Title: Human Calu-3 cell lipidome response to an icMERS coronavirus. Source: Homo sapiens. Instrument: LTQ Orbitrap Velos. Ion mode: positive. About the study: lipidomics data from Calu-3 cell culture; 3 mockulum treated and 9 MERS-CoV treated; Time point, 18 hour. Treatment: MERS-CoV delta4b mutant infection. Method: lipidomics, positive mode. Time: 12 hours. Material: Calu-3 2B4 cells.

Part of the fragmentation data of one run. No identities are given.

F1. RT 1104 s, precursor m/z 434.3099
peak_list <- data.frame(mz = c(98.984, 116.025, 143.900, 155.897, 157.897, 208.957, 210.949, 224.979, 267.216, 300.229, 301.232, 345.876, 376.260),
  intensity = c(15, 2, 2, 26, 100, 2, 4, 15, 2, 34, 10, 2, 3))

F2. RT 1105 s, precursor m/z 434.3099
peak_list <- data.frame(mz = c(170.036, 250.079, 280.229, 300.212, 301.216, 302.374, 320.817, 322.037, 322.973, 349.307, 361.344, 373.428, 376.299, 378.266, 379.209, 382.679, 388.284, 390.114, 391.312, 398.660, 416.361, 417.357),
  intensity = c(11, 13, 19, 100, 20, 19, 36, 24, 41, 28, 11, 15, 35, 11, 11, 17, 15, 14, 11, 18, 83, 84))

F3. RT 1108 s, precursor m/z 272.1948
peak_list <- data.frame(mz = c(70.098, 99.942, 108.124, 112.063, 120.120, 121.969, 148.097, 154.029, 176.977, 181.953, 183.101, 209.204, 212.167, 213.199, 216.088, 237.201, 242.284, 245.280, 254.265, 255.234, 258.254),
  intensity = c(2, 3, 14, 3, 3, 15, 2, 5, 2, 2, 10, 4, 5, 2, 2, 12, 2, 2, 100, 39, 9))

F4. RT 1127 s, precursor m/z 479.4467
peak_list <- data.frame(mz = c(125.000, 163.015, 164.019, 166.062, 181.026, 184.073, 294.697, 318.162, 419.254, 420.259, 421.260, 439.241),
  intensity = c(19, 40, 9, 3, 12, 9, 3, 8, 27, 100, 6, 3))

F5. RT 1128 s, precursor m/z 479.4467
peak_list <- data.frame(mz = c(162.995, 227.082, 250.200, 251.186, 252.212, 253.278, 273.127, 339.320, 349.267, 366.091, 367.171, 391.431, 405.372, 419.363, 420.354, 421.441, 423.378, 433.496, 443.310, 460.562, 461.494, 462.565),
  intensity = c(2, 3, 54, 100, 85, 2, 3, 3, 2, 2, 3, 3, 4, 14, 42, 8, 2, 2, 6, 3, 30, 5))

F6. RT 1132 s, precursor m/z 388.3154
peak_list <- data.frame(mz = c(96.917, 123.856, 213.788, 235.816, 263.814, 300.230, 345.919, 347.992, 349.843, 366.805, 385.280, 388.319),
  intensity = c(6, 5, 6, 5, 5, 16, 5, 5, 6, 6, 6, 100))

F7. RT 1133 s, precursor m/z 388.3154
peak_list <- data.frame(mz = c(135.008, 149.102, 152.121, 163.213, 172.095, 200.232, 213.121, 225.168, 248.180, 255.048, 291.047, 310.259, 328.317, 330.339, 331.206, 332.287, 343.318, 347.292, 358.965, 365.385, 370.427, 371.313),
  intensity = c(13, 6, 7, 6, 9, 7, 8, 5, 6, 5, 6, 7, 14, 17, 8, 14, 30, 6, 10, 9, 57, 100))

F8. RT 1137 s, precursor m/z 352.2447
peak_list <- data.frame(mz = c(95.121, 97.046, 125.065, 151.123, 165.125, 175.153, 193.091, 194.203, 210.151, 237.186, 240.199, 267.141, 270.255, 289.275, 292.263, 293.323, 306.369, 309.329, 311.373, 316.250, 334.361, 335.307),
  intensity = c(3, 5, 2, 3, 9, 5, 10, 11, 5, 3, 8, 3, 3, 5, 8, 8, 8, 3, 4, 7, 98, 100))

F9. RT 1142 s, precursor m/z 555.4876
peak_list <- data.frame(mz = c(133.124, 147.145, 170.104, 184.121, 205.054, 243.183, 261.195, 278.263, 317.171, 327.255, 414.487, 415.422, 437.363, 495.372, 497.350, 498.189, 509.455, 510.709, 519.353, 537.582, 538.535, 546.594),
  intensity = c(2, 3, 2, 2, 2, 17, 29, 100, 2, 5, 4, 4, 2, 5, 31, 5, 3, 3, 3, 7, 8, 3))

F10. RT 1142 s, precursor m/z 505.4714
peak_list <- data.frame(mz = c(125.000, 126.002, 142.889, 163.015, 164.019, 174.129, 181.026, 184.073, 193.977, 247.244, 265.251, 307.732, 318.728, 355.356, 445.272, 446.274, 447.274, 451.091, 482.806),
  intensity = c(65, 8, 7, 86, 25, 9, 24, 22, 6, 6, 7, 8, 6, 9, 14, 100, 12, 7, 7))

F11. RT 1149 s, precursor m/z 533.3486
peak_list <- data.frame(mz = c(156.084, 193.171, 211.154, 255.756, 295.264, 356.337, 391.422, 392.380, 431.259, 432.248, 445.397, 473.451, 474.389, 475.574, 479.341, 487.117, 488.427, 491.314, 514.567, 515.466, 516.399, 525.082),
  intensity = c(6, 9, 8, 6, 8, 7, 6, 100, 11, 15, 12, 21, 10, 7, 6, 23, 23, 8, 8, 42, 24, 9))

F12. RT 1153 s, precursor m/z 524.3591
peak_list <- data.frame(mz = c(124.995, 168.031, 184.028, 185.084, 186.016, 258.062, 273.235, 274.163, 296.217, 339.352, 437.530, 440.454, 463.360, 464.370, 468.371, 479.483, 481.339, 488.454, 504.526, 506.428, 507.419, 514.942),
  intensity = c(1, 2, 77, 32, 21, 1, 12, 14, 2, 2, 3, 5, 15, 4, 2, 2, 2, 1, 2, 100, 5, 1))

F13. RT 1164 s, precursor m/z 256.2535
peak_list <- data.frame(mz = c(109.079, 110.077, 111.073, 124.074, 129.071, 136.100, 142.139, 143.046, 144.177, 151.036, 154.022, 157.112, 164.069, 165.153, 169.136, 171.134, 186.195, 219.161, 220.159, 221.191, 238.197, 239.178),
  intensity = c(1, 2, 1, 2, 2, 2, 1, 2, 1, 2, 2, 2, 2, 2, 2, 2, 2, 7, 11, 44, 19, 100))

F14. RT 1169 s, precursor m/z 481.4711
peak_list <- data.frame(mz = c(95.085, 97.101, 109.101, 121.100, 135.117, 185.938, 228.232, 254.246, 266.255, 309.295, 339.288, 340.292, 445.794),
  intensity = c(2, 1, 1, 1, 2, 1, 11, 3, 2, 2, 12, 100, 1))

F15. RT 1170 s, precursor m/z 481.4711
peak_list <- data.frame(mz = c(219.217, 228.177, 237.212, 254.230, 339.321, 340.309, 407.249, 421.397, 463.427, 464.444),
  intensity = c(2, 52, 2, 100, 8, 65, 1, 2, 11, 2))

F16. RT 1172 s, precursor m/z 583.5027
peak_list <- data.frame(mz = c(139.049, 329.267, 330.226, 341.366, 421.395, 429.266, 460.438, 483.337, 498.314, 499.435, 512.531, 523.435, 524.314, 525.293, 526.434, 527.226, 533.371, 548.584, 551.413, 563.475, 565.323, 566.367),
  intensity = c(1, 2, 7, 29, 2, 2, 3, 2, 15, 2, 2, 6, 2, 2, 2, 2, 1, 2, 2, 2, 100, 4))

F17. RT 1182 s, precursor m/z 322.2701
peak_list <- data.frame(mz = c(95.001, 97.099, 123.034, 163.115, 204.123, 209.116, 220.173, 226.261, 238.234, 251.242, 252.197, 260.166, 262.289, 263.212, 264.312, 277.238, 286.246, 287.350, 292.283, 304.316, 305.298, 308.870),
  intensity = c(7, 8, 10, 10, 12, 20, 6, 7, 6, 8, 11, 7, 9, 9, 9, 18, 12, 7, 7, 98, 100, 7))

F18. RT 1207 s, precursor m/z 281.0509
peak_list <- data.frame(mz = c(96.964, 109.069, 111.131, 128.127, 134.070, 137.099, 149.040, 151.181, 152.127, 163.207, 165.159, 166.216, 167.159, 175.061, 179.122, 193.145, 207.158, 221.268, 245.227, 246.235, 263.232, 264.230),
  intensity = c(3, 3, 2, 3, 3, 3, 3, 6, 5, 3, 6, 3, 4, 3, 5, 3, 5, 3, 41, 46, 100, 95))

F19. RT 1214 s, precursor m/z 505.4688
peak_list <- data.frame(mz = c(96.133, 128.953, 184.073, 191.013, 197.169, 204.181, 220.954, 264.233, 264.911, 353.367, 394.476, 419.961, 446.271, 471.419, 488.446),
  intensity = c(24, 63, 100, 27, 26, 34, 31, 44, 30, 24, 30, 34, 58, 55, 45))

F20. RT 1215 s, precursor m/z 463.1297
peak_list <- data.frame(mz = c(107.119, 120.840, 128.953, 156.912, 172.855, 233.777, 354.993, 394.673, 405.334),
  intensity = c(40, 38, 100, 41, 42, 42, 41, 39, 87))

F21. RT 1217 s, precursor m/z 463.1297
peak_list <- data.frame(mz = c(255.136, 262.865, 308.341, 331.347, 333.298, 337.371, 341.242, 349.396, 361.284, 365.377, 375.412, 376.294, 378.105, 389.289, 403.346, 405.378, 419.237, 420.289, 427.396, 444.328, 445.404, 446.270),
  intensity = c(16, 7, 5, 5, 5, 5, 6, 8, 7, 6, 13, 5, 5, 5, 17, 14, 7, 9, 8, 36, 100, 56))

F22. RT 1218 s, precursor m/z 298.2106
peak_list <- data.frame(mz = c(88.117, 100.073, 113.072, 131.088, 151.194, 155.203, 165.076, 169.174, 179.218, 189.190, 211.216, 220.272, 221.264, 228.281, 238.264, 239.261, 252.242, 253.229, 280.293, 281.279, 282.144, 283.251),
  intensity = c(4, 2, 1, 1, 3, 1, 2, 3, 3, 1, 2, 9, 1, 2, 1, 17, 3, 8, 100, 28, 13, 2))

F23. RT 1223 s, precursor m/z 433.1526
peak_list <- data.frame(mz = c(159.000, 171.150, 187.150, 193.076, 213.109, 215.110, 223.016, 241.178, 243.182, 244.974, 271.254, 279.089, 321.002, 335.174, 377.090, 398.427, 415.335, 416.364),
  intensity = c(3, 2, 1, 1, 1, 9, 7, 1, 1, 7, 12, 28, 24, 87, 100, 2, 2, 7))

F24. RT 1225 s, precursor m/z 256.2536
peak_list <- data.frame(mz = c(123.156, 125.121, 126.066, 128.030, 129.108, 136.092, 138.116, 140.083, 143.059, 150.067, 151.129, 157.108, 164.120, 165.195, 171.213, 172.224, 186.142, 219.232, 220.241, 221.227, 238.243, 239.245),
  intensity = c(1, 1, 1, 2, 2, 1, 2, 2, 2, 2, 1, 2, 2, 2, 2, 2, 2, 8, 11, 55, 16, 100))

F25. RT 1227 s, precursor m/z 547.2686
peak_list <- data.frame(mz = c(172.010, 250.142, 293.334, 304.335, 305.294, 306.313, 319.277, 426.743, 433.515, 459.404, 462.271, 484.484, 486.060, 487.566, 489.434, 490.251, 491.259, 511.535, 515.470, 528.616, 529.495, 530.458),
  intensity = c(4, 5, 20, 4, 7, 9, 5, 9, 13, 6, 18, 4, 9, 10, 7, 19, 100, 6, 5, 13, 68, 42))

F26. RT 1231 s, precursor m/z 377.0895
peak_list <- data.frame(mz = c(147.011, 215.094, 223.126, 241.031, 245.113, 279.099, 317.249, 321.052, 322.109, 345.283, 358.382, 359.337, 360.232),
  intensity = c(3, 4, 3, 1, 1, 14, 3, 100, 1, 6, 2, 6, 1))

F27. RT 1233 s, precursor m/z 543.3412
peak_list <- data.frame(mz = c(156.923, 225.119, 291.149, 349.401, 411.264, 430.463, 434.291, 458.239, 459.511, 464.351, 471.518, 483.477, 484.397, 485.400, 487.267, 495.288, 498.320, 507.595, 517.367, 525.379, 526.455, 534.603),
  intensity = c(9, 6, 8, 7, 7, 8, 19, 14, 10, 5, 15, 23, 7, 56, 32, 10, 8, 19, 11, 100, 65, 6))

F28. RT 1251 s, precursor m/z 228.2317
peak_list <- data.frame(mz = c(74.079, 85.052, 87.922, 100.119, 102.077, 105.093, 115.023, 115.993, 130.134, 154.054, 168.171, 182.101, 198.239, 200.066, 210.138, 211.167),
  intensity = c(54, 11, 32, 10, 100, 38, 11, 67, 88, 15, 12, 39, 14, 6, 63, 85))

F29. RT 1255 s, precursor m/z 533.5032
peak_list <- data.frame(mz = c(165.128, 219.261, 237.283, 245.278, 254.234, 254.840, 263.249, 280.265, 281.128, 515.477, 516.445),
  intensity = c(1, 1, 1, 7, 35, 2, 12, 100, 2, 2, 2))

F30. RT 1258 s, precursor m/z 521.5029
peak_list <- data.frame(mz = c(242.250, 245.209, 263.202, 280.284, 281.102, 461.436, 463.436, 503.493, 504.464, 521.497),
  intensity = c(12, 7, 12, 100, 1, 1, 1, 5, 4, 2))
